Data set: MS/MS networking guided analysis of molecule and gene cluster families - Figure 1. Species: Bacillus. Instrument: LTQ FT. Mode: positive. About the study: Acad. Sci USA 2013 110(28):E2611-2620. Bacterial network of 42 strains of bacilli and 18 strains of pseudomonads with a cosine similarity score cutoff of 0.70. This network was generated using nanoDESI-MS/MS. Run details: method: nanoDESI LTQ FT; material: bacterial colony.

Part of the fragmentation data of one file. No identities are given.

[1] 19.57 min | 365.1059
149.0664:69 185.2211:69 203.1507:726 204.2086:75 247.0855:93 248.0760:107 275.2421:48 305.1404:675 306.1035:117 307.2776:40 320.3736:65 346.3485:350 347.1892:999 348.3499:209

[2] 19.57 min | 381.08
172.0438:48 175.1874:73 203.1392:52 252.2865:49 255.1827:56 312.2802:71 314.0739:71 322.3306:87 333.8587:65 336.3452:145 337.4137:54 344.7888:60 346.4028:52 353.4001:45 362.3279:999 363.2722:385 364.4142:226 371.8765:50

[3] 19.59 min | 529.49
347.2017:196 348.2673:214 349.3380:69 365.2653:140 366.2689:220 367.2530:69 443.4048:87 468.2310:267 469.2426:79 471.4392:119 483.4594:222 484.4306:91 485.3811:110 486.4361:81 493.5686:85 510.4993:852 511.4593:999 512.4581:641

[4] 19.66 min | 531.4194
375.4288:42 389.4251:66 403.4066:40 417.3846:64 431.3927:59 445.4929:61 471.4490:66 472.4758:54 473.4550:89 484.4814:57 485.3987:126 486.5378:59 487.5309:90 488.4639:40 512.5045:510 513.4623:999 514.4918:475

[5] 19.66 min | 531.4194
391.3560:50 433.5205:49 447.5055:58 460.4862:59 461.4566:62 472.4886:66 473.3839:73 474.5486:90 485.4242:60 486.4051:49 487.4361:139 488.4626:77 489.5225:75 497.5574:75 514.5346:770 515.4865:999

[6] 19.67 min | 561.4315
445.4110:63 447.5042:71 448.4595:47 461.4528:67 473.3937:51 475.5417:64 499.4901:47 501.4099:106 502.4554:66 503.4746:97 513.5986:53 514.5555:115 515.5089:131 516.5045:87 517.4771:47 542.5006:495 543.4990:999 544.6095:337

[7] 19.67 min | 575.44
459.5452:64 461.4550:57 475.5385:56 489.5317:64 502.4496:48 503.4474:50 515.5503:89 516.4569:64 517.4916:120 528.7031:84 529.4597:181 530.4770:54 531.3879:48 539.4991:63 545.6096:47 556.5691:608 557.5131:999 558.6514:243

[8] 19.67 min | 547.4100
415.4006:46 417.3052:45 419.3182:44 447.3659:82 459.5627:54 461.3932:51 474.5124:58 475.4721:85 487.3788:44 488.5142:62 489.5718:93 501.4706:169 502.4869:96 503.4113:92 512.5972:44 528.4927:726 529.4354:999 530.5707:503

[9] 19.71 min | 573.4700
305.2314:63 403.2466:76 431.4559:57 444.4799:59 445.5117:75 459.5597:80 487.4202:78 501.4688:72 513.4523:162 514.6880:99 515.5720:97 526.5568:53 527.5217:181 528.4938:75 529.5436:99 554.5006:517 555.5155:999 556.5284:345

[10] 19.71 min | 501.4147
368.3238:41 369.2443:42 428.3640:40 437.3795:59 438.7528:48 439.4298:81 450.5247:52 451.4994:65 460.3717:54 461.4771:117 467.2940:48 469.4242:43 478.4723:999 479.4376:907 480.4465:344 496.7185:198

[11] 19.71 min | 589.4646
475.5066:69 487.2252:85 488.5359:64 489.5391:76 515.4458:66 517.4783:74 528.4362:89 529.4963:117 530.5927:96 531.5553:93 542.4533:101 543.4675:268 544.3964:116 545.4133:118 553.4949:68 570.5742:572 571.5593:999 572.5677:253

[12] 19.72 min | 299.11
136.0508:227 189.1405:120 208.1899:104 211.1528:88 213.2143:527 213.9633:203 223.1280:92 230.0053:380 238.2472:88 239.2339:96 252.2475:139 253.2347:117 254.2251:359 255.1566:152 271.2278:197 280.1803:999 281.2216:406 282.2510:95

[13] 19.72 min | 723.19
577.7618:116 587.1568:142 612.0540:103 633.9960:107 655.0978:136 655.9584:108 663.3955:169 664.4965:139 676.8881:223 677.7474:306 678.7294:135 679.4207:218 680.2761:122 687.1854:135 703.7765:307 704.6687:636 705.5707:999 706.5256:688

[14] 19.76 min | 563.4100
434.3382:48 449.2747:65 475.4322:44 477.5005:46 490.8344:50 502.4539:44 503.4668:98 504.5894:54 505.5981:57 515.5403:57 516.4717:77 517.3838:151 518.3058:96 519.3431:117 527.4375:49 544.5320:789 545.5084:999 546.4709:229

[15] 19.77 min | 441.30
315.2601:170 353.1812:65 356.2664:84 368.2667:65 372.1711:91 373.0936:143 381.0406:75 382.2271:85 383.3427:73 394.0751:149 395.1485:104 396.0906:147 397.3184:110 398.2737:97 411.2288:89 422.3617:892 423.2809:999 424.3054:360

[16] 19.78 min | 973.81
702.8701:93 821.3989:85 845.7762:89 888.0203:86 890.0416:93 897.9108:112 913.9520:132 914.9189:129 925.8008:180 928.2388:179 929.4594:122 936.9729:86 951.4062:107 953.8324:810 954.8146:999 955.9056:634 957.0546:216 971.9431:101

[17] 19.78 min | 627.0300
530.2336:122 549.6910:122 553.5253:364 557.9301:250 559.0337:183 560.0292:148 567.1656:120 568.3855:119 579.8266:124 581.3334:314 582.1168:128 583.2452:262 584.2916:183 607.6451:977 608.3297:582 609.1151:999 609.8774:453 610.5331:172

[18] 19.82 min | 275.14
112.1092:59 149.1960:121 185.1212:121 204.8605:223 215.1362:258 216.2684:112 217.1698:208 230.1061:157 231.0794:464 231.8866:65 233.1228:123 241.2669:83 246.1361:169 256.0869:999 257.2057:570 258.2742:121 266.2639:86 271.2558:60

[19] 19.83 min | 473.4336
387.3968:42 400.1229:49 401.3287:41 414.1198:55 427.4453:43 428.4046:52 429.4041:77 430.4998:63 437.4786:76 445.3896:44 453.7823:42 454.4455:651 455.4554:999 456.4281:383

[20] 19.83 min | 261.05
95.1098:98 134.0716:89 147.1263:135 187.2190:125 189.1973:284 191.9517:105 196.9970:84 199.1452:108 205.8794:100 215.1907:88 216.1526:215 224.1436:194 231.1639:145 232.2181:102 234.1387:90 242.1422:999 243.2720:759 244.2322:230

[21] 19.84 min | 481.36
367.2763:49 368.3868:66 408.3354:62 418.9652:48 420.1212:74 421.1165:69 424.2769:65 435.2245:108 436.3643:77 437.3723:76 438.2776:47 444.6549:54 450.3364:49 451.4185:63 452.4042:58 462.4610:965 463.4300:999 464.4551:322

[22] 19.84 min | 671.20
347.1849:337 509.1660:999 510.2261:181 527.3015:63 585.9524:57 587.1060:58 596.8973:63 602.0432:85 603.0868:51 611.3248:72 624.1722:141 625.0851:86 625.7900:53 628.0939:78 651.5986:177 652.4893:195 653.4680:353 654.3719:74

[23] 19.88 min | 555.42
455.3830:63 480.1937:58 481.4023:61 486.9859:79 495.3036:119 497.4226:47 507.7444:63 508.5942:91 509.4037:161 510.5200:74 511.5004:119 512.4440:52 518.5627:56 519.5012:72 526.4098:44 536.3973:769 537.4462:999 538.3989:250

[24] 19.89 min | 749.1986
663.9581:64 680.0255:101 680.9999:84 688.4557:77 689.3955:145 690.4030:128 691.3359:81 701.4805:69 702.1710:91 703.1838:161 704.2080:106 705.2338:109 712.1293:80 713.1866:145 730.0109:373 730.6362:272 731.3147:999 732.1012:145

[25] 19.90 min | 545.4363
447.2356:67 463.2890:70 475.2940:60 477.3539:83 481.1096:101 488.3983:63 489.2771:121 490.3190:104 491.4237:88 502.0041:150 503.3366:209 504.3741:108 505.3633:205 513.4904:61 529.9189:207 530.6110:868 531.5093:999 532.4985:224

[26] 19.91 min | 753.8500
267.2227:150 429.1277:334 573.0368:150 633.1012:129 663.0718:128 668.9255:155 669.8855:197 679.1996:179 685.0299:185 685.9445:200 694.3487:133 706.9268:196 707.9084:335 709.8221:127 710.4917:126 735.1082:999 736.1030:959 736.9275:231

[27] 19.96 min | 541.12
412.9956:83 439.0160:83 471.9444:139 473.1173:90 474.0888:84 479.2947:80 480.0818:120 481.2823:146 494.0654:153 495.0999:248 496.1942:145 497.3457:253 498.3011:129 511.3622:70 521.5396:243 522.4406:999 523.4211:992 524.3051:525

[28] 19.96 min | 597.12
405.2541:357 406.0930:163 510.7759:184 516.0354:176 525.0925:169 528.0157:139 529.1480:291 530.1036:186 537.3858:208 538.2715:139 539.0106:176 551.9922:318 553.2900:262 554.1221:184 578.0973:746 578.9427:988 579.6654:999 580.4735:272

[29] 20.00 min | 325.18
135.1668:183 196.8823:169 235.1593:120 253.0284:129 256.9367:216 258.0914:103 264.0543:235 265.0996:427 267.2349:105 272.1126:116 277.9710:146 279.0814:195 280.2347:229 281.2017:196 294.2552:116 306.1634:849 307.0955:999 308.2065:341

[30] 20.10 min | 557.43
445.4666:52 471.4472:68 482.2340:55 483.4296:109 485.5538:71 496.2348:59 497.3942:107 499.5171:57 510.4329:76 511.3998:216 512.4382:135 513.4805:83 522.4443:56 527.4355:56 537.8485:75 538.6544:965 539.5413:999 540.5465:499

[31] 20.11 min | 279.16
166.1967:122 175.9891:109 178.1320:165 204.1123:107 204.8612:76 206.2100:109 207.1486:94 208.1513:173 210.2493:121 218.2435:111 231.1361:86 232.1432:113 234.0500:102 244.2536:192 249.0463:90 250.1561:169 260.2709:999 264.2269:96
